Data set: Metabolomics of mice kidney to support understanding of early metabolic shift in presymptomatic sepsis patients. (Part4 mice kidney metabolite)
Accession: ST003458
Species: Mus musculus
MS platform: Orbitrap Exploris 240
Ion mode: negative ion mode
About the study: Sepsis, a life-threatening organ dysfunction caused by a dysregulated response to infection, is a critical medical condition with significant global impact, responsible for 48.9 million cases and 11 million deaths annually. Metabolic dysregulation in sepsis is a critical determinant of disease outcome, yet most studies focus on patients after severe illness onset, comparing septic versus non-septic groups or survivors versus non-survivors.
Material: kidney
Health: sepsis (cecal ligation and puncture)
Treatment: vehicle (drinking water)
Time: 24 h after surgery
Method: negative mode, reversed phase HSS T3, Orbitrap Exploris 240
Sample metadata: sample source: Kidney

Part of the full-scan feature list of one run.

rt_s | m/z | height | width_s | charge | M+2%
345 | 253.069 | 1.5e5 | 3 | - | -
345 | 393.128 | 9.1e4 | 4 | - | -
345 | 261.007 | 8.7e4 | 3 | - | -
346 | 273.109 | 3.5e5 | 3 | - | -
346 | 357.214 | 1.6e5 | 3 | - | -
346 | 302.172 | 1.6e5 | 3 | - | -
346 | 536.272 | 1.2e5 | 3 | - | -
346 | 424.058 | 9.4e4 | 2 | - | -
346 | 296.114 | 8.8e4 | 3 | - | -
347 | 498.246 | 3.9e5 | 2 | - | -
347 | 593.310 | 2.8e5 | 3 | 2 | -
347 | 290.115 | 2.2e5 | 3 | - | -
347 | 588.301 | 1.2e5 | 3 | - | -
347 | 277.119 | 1.1e5 | 6 | - | -
347 | 256.077 | 9.6e4 | 4 | - | -
347 | 857.437 | 9.2e4 | 3 | - | -
347 | 477.257 | 5.0e5 | 3 | - | -
347 | 709.237 | 4.9e5 | 3 | - | -
347 | 527.110 | 4.2e5 | 3 | - | -
347 | 343.976 | 4.2e5 | 3 | 1 | 55
347 | 710.242 | 3.9e5 | 2 | - | -
347 | 421.209 | 3.8e5 | 3 | 1 | -
347 | 318.029 | 3.4e5 | 3 | 1 | -
347 | 281.099 | 3.4e5 | 3 | 1 | -
347 | 526.102 | 3.3e5 | 3 | - | -
347 | 254.080 | 3.0e5 | 3 | - | -
347 | 288.157 | 2.9e5 | 3 | - | -
347 | 162.982 | 2.8e5 | 10 | - | -
347 | 342.968 | 2.8e5 | 4 | - | -
347 | 301.026 | 2.7e5 | 3 | - | -
347 | 445.200 | 2.3e5 | 3 | - | -
347 | 317.020 | 2.2e5 | 5 | - | -
347 | 146.082 | 2.0e5 | 3 | - | -
347 | 530.169 | 2.0e5 | 3 | - | -
347 | 244.100 | 1.7e5 | 3 | - | -
347 | 286.091 | 1.7e5 | 3 | - | -
347 | 461.172 | 1.7e5 | 3 | - | -
347 | 630.851 | 1.4e5 | 3 | 2 | -
347 | 566.145 | 1.4e5 | 3 | 1 | 52
347 | 219.101 | 1.3e5 | 3 | - | -
